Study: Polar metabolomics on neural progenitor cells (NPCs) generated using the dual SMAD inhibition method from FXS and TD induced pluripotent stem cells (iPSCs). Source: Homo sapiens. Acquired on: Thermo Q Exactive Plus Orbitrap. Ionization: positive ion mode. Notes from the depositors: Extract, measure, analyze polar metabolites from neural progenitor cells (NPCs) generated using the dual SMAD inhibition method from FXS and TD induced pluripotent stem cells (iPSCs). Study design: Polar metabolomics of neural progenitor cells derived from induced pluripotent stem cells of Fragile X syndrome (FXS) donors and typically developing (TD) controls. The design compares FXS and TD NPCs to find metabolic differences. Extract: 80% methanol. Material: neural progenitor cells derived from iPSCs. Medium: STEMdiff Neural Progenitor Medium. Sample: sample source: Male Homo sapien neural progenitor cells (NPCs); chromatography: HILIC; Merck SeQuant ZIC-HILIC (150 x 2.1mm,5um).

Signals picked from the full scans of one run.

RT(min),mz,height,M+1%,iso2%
1.99,376.259,2.6e6,22,-
1.99,704.522,2.1e6,48,-
1.99,84.285,1.0e6,-,-
1.99,340.248,6.4e5,-,-
2.01,760.584,4.3e7,44,12
2.01,732.553,2.3e7,44,-
2.01,786.600,1.8e7,48,-
2.01,415.211,1.1e7,25,5
2.01,706.538,6.1e6,41,10
2.01,413.253,5.1e6,21,3
2.01,432.238,4.8e6,26,3
2.01,311.185,4.6e6,21,-
2.01,84.509,2.1e6,-,-
2.01,460.269,1.5e6,32,-
2.01,246.152,1.5e6,15,-
2.01,81.394,1.2e6,-,-
2.01,119.086,1.2e6,-,-
2.01,84.620,9.6e5,-,-
2.01,356.243,9.1e5,19,-
2.01,87.400,8.7e5,-,-
2.01,293.174,6.8e5,-,-
2.03,387.180,3.4e6,24,-
2.03,429.248,2.3e6,23,-
2.03,404.206,2.0e6,19,-
2.03,812.615,1.7e6,48,-
2.03,184.073,7.6e5,-,-
2.03,744.589,6.5e5,47,-
2.08,718.574,8.1e5,-,-
2.11,734.568,8.3e6,40,11
2.11,788.612,3.6e6,39,10
2.11,814.630,9.8e5,49,-
2.11,731.606,8.2e5,-,-
2.13,240.180,1.3e8,11,1
2.13,284.206,3.0e7,12,2
2.13,223.154,2.8e7,11,-
2.13,703.574,5.5e6,40,19
2.13,147.102,3.3e6,-,-
2.13,267.180,3.1e6,-,-
2.13,746.605,2.3e6,46,18
2.13,509.312,1.8e6,40,-
2.13,331.205,1.0e6,-,-
2.13,553.338,8.2e5,71,-
2.13,423.274,6.5e5,43,-
2.15,103.076,7.5e6,6,-
2.15,465.285,2.4e6,47,-
2.15,487.298,2.1e6,51,-
2.15,289.162,1.7e6,-,-
2.15,268.212,1.1e6,-,-
2.15,531.325,1.0e6,61,-
2.15,261.110,9.6e5,-,-
2.15,499.313,9.0e5,-,-
2.15,82.049,7.7e5,-,-
2.15,445.288,7.6e5,40,-
2.15,72.265,7.6e5,-,-
2.15,305.136,6.8e5,-,-
2.15,74.767,6.5e5,-,-
2.15,79.659,6.5e5,-,-
2.15,551.336,6.4e5,83,-
2.15,912.536,6.2e5,-,-
2.18,512.985,1.0e7,-,-
2.18,498.644,5.9e6,-,-
2.18,601.038,4.7e6,75,-
2.18,443.272,2.3e6,45,-
2.18,468.959,2.0e6,-,-
2.18,892.539,1.3e6,91,-
2.18,824.484,1.1e6,48,-
2.18,84.495,8.6e5,-,-
2.18,82.105,7.8e5,-,-
2.18,161.096,6.8e5,-,-
2.18,469.628,6.7e5,-,-
2.20,542.336,1.1e7,79,-
2.20,527.661,1.1e7,76,-
2.20,826.500,6.2e6,86,-
2.20,421.259,1.8e6,46,-
2.20,630.723,1.8e6,71,-
2.20,736.432,1.3e6,35,-
2.20,521.985,1.1e6,-,-
2.20,707.919,8.2e5,-,-
2.20,868.510,8.0e5,49,-
2.20,84.551,7.1e5,-,-
2.20,914.551,6.6e5,100,-
2.20,566.011,6.2e5,94,-
2.22,716.435,2.9e7,68,-
2.22,738.448,2.4e7,71,-
2.22,760.461,1.7e7,80,-
2.22,782.474,1.4e7,75,-
2.22,557.012,9.4e6,90,-
2.22,804.487,8.5e6,83,-
2.22,571.687,7.6e6,93,-
2.22,586.362,6.4e6,81,-
2.22,615.713,2.4e6,104,-
2.22,870.526,2.2e6,84,-
2.22,74.712,1.7e6,-,-
2.22,79.603,1.5e6,-,-
2.22,645.064,1.3e6,99,-
2.22,82.049,1.2e6,-,-
2.22,399.246,1.2e6,48,-
2.22,685.908,1.1e6,59,-
2.22,77.213,1.1e6,-,-
2.22,74.767,1.1e6,-,-
